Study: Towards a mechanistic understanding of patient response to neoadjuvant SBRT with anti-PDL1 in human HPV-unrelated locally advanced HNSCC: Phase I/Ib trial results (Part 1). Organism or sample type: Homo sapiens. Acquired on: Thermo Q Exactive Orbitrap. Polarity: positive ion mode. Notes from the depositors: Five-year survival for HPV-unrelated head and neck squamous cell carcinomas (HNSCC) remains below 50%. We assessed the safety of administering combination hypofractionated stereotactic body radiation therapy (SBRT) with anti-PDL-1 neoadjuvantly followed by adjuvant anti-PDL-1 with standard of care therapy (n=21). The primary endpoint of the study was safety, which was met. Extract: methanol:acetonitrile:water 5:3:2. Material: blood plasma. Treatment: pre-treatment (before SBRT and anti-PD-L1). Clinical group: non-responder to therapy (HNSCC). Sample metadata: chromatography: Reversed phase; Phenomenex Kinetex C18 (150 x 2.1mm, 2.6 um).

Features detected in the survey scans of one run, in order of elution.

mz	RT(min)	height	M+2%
139.002	0.85	1.1e5	-
230.990	0.85	7.6e4	-
147.044	0.85	5.8e4	-
335.977	0.85	5.6e4	-
219.966	0.85	5.0e4	-
272.007	0.85	3.6e4	-
322.949	0.85	3.6e4	-
276.986	0.85	3.3e4	-
187.133	0.85	2.8e4	-
220.953	0.85	2.5e4	-
157.013	0.86	7.4e4	-
111.008	0.86	6.7e4	-
149.940	0.86	3.1e4	-
168.123	0.86	2.9e4	-
119.082	0.86	2.2e4	-
162.058	0.87	6.1e4	-
291.951	0.87	5.9e4	-
182.029	0.87	4.1e4	-
174.953	0.87	3.2e4	-
140.987	0.87	2.2e4	-
214.003	0.88	9.5e4	-
94.066	0.88	2.7e4	-
190.979	0.88	7.2e4	-
149.953	0.88	4.6e4	-
130.159	0.88	2.2e4	-
113.096	0.88	2.2e4	-
100.510	0.89	2.8e4	-
190.987	0.90	4.9e4	-
594.157	0.90	2.3e4	-
174.128	0.90	2.0e4	-
196.008	0.90	3.0e4	-
73.029	0.90	2.4e4	-
199.046	0.91	1.1e5	-
464.130	0.91	8.7e4	-
168.013	0.91	8.2e4	-
153.091	0.91	7.5e4	-
146.961	0.91	3.3e4	-
153.055	0.91	2.5e4	-
155.974	0.91	2.4e4	-
253.216	0.91	2.3e4	-
170.981	0.91	2.3e4	-
193.122	0.91	2.3e4	-
129.091	0.91	2.3e4	-
224.063	0.92	1.3e5	-
241.216	0.92	5.4e4	-
192.976	0.92	4.4e4	-
167.963	0.92	3.1e4	-
213.148	0.92	2.4e4	-
595.135	0.92	2.3e4	-
114.972	0.92	1.3e5	-
301.140	0.92	2.2e4	-
241.154	0.93	4.1e4	-
154.967	0.93	3.5e4	-
221.117	0.93	2.7e4	-
151.950	0.93	2.7e4	-
224.128	0.93	2.5e4	-
179.106	0.93	2.2e4	-
71.050	0.93	2.2e4	-
100.025	0.95	6.8e4	-
91.028	0.95	6.3e4	-
96.961	0.95	3.1e4	-
70.013	0.95	1.0e5	-
103.087	0.95	2.9e4	-
119.082	0.97	2.1e4	-
128.951	0.99	2.9e5	-
141.959	0.99	1.5e5	-
262.038	0.99	1.5e5	-
102.536	0.99	1.3e5	-
181.026	0.99	8.6e4	-
135.003	0.99	7.4e4	-
84.960	0.99	5.6e4	-
82.066	0.99	3.5e4	-
121.101	0.99	3.4e4	-
199.133	0.99	3.1e4	-
188.092	0.99	3.0e4	-
194.975	0.99	3.0e4	-
159.065	0.99	2.9e4	-
100.510	0.99	2.9e4	-
150.091	0.99	2.8e4	-
168.102	0.99	2.7e4	-
197.117	0.99	2.7e4	-
482.153	0.99	2.6e4	-
263.148	0.99	2.6e4	-
172.206	0.99	2.5e4	-
196.097	0.99	2.5e4	-
213.148	0.99	2.5e4	-
143.034	0.99	2.3e5	-
128.019	0.99	1.3e5	-
111.044	0.99	1.2e5	-
226.084	0.99	8.0e4	-
129.046	0.99	7.9e4	-
140.071	0.99	7.3e4	-
194.117	0.99	6.8e4	-
135.080	0.99	6.7e4	-
97.040	0.99	4.9e4	-
202.029	0.99	4.1e4	-
232.980	0.99	3.6e4	-
186.981	0.99	3.6e4	-
152.036	0.99	3.5e4	-
435.170	0.99	3.3e4	-
185.153	0.99	3.2e4	-
209.153	0.99	3.1e4	-
137.071	0.99	3.0e4	-
110.522	0.99	2.8e4	-
165.091	0.99	2.7e4	-
106.050	0.99	2.6e4	-
115.095	0.99	2.5e4	-
154.122	0.99	2.5e4	-
359.028	0.99	2.3e4	-
118.032	0.99	2.1e4	-
229.154	1.00	2.0e5	-
154.050	1.00	1.6e5	-
299.061	1.00	8.5e4	-
116.053	1.00	5.7e4	-
125.060	1.00	4.2e4	-
116.002	1.00	4.1e4	-
197.153	1.00	3.7e4	-
536.165	1.00	3.0e4	-
188.128	1.00	2.2e4	-
122.097	1.00	2.1e4	-
218.138	1.01	2.1e5	-
184.060	1.01	3.9e4	-
125.043	1.01	3.0e4	-
658.224	1.01	2.4e4	-
129.055	1.03	1.2e5	-
153.998	1.03	1.1e5	-
357.066	1.03	2.9e4	-
175.048	1.03	2.6e4	-
174.128	1.03	2.4e4	-
374.097	1.03	2.1e4	-
113.964	1.04	2.8e5	-
182.985	1.04	2.5e5	-
169.977	1.04	1.5e5	-
299.258	1.04	3.3e4	-
221.092	1.04	3.0e4	-
135.117	1.04	2.9e4	-
130.159	1.04	2.5e4	-
212.091	1.04	2.5e4	-
129.102	1.04	2.4e4	-
200.201	1.04	2.3e4	-
237.221	1.04	2.1e4	-
90.507	1.04	2.0e4	-
594.157	1.05	2.8e4	-
227.164	1.05	2.3e4	-
220.064	1.06	3.5e4	-
194.975	1.06	2.1e4	-
109.522	1.07	2.5e4	-
247.128	1.08	3.4e4	-
213.148	1.08	2.4e4	-
111.985	1.08	9.4e4	-
160.076	1.08	6.3e4	-
539.145	1.08	2.0e4	-
154.122	1.09	2.2e4	-
133.101	1.10	2.3e4	-
153.078	1.12	1.0e5	-
280.162	1.12	4.8e4	-
104.031	1.12	4.3e4	-
176.030	1.12	3.4e4	-
100.012	1.12	3.4e4	-
183.113	1.12	2.8e4	-
129.139	1.12	2.6e4	-
132.004	1.12	2.5e4	-
106.050	1.12	2.5e4	-
203.052	1.12	2.3e4	-
196.097	1.12	2.1e4	-
151.035	1.12	3.1e5	-
148.018	1.12	2.1e5	-
199.029	1.12	7.2e4	-
141.983	1.12	5.1e4	-
185.983	1.12	4.7e4	-
322.077	1.12	3.9e4	-
125.038	1.12	3.3e4	-
153.054	1.12	2.9e4	-
253.216	1.12	2.5e4	-
186.112	1.12	2.5e4	-
113.096	1.12	2.0e4	-
129.055	1.13	1.2e5	-
557.173	1.13	4.7e4	-
110.009	1.13	4.7e4	-
301.141	1.13	3.6e4	-
110.522	1.13	2.8e4	-
181.993	1.13	2.8e4	-
107.050	1.13	2.7e4	-
142.123	1.13	2.5e4	-
107.086	1.13	2.4e4	-
193.122	1.13	2.2e4	-
359.028	1.13	1.9e4	-
200.201	1.14	2.2e4	-
227.164	1.14	2.1e4	-
595.135	1.14	2.1e4	-
143.081	1.14	2.6e4	-
225.185	1.14	2.2e4	-
173.030	1.15	6.1e4	-
115.070	1.15	2.3e4	-
149.060	1.15	1.1e5	-
205.086	1.15	6.6e4	-
481.157	1.15	4.9e4	-
230.982	1.15	4.0e4	-
684.202	1.15	3.2e4	-
337.074	1.15	3.0e4	-
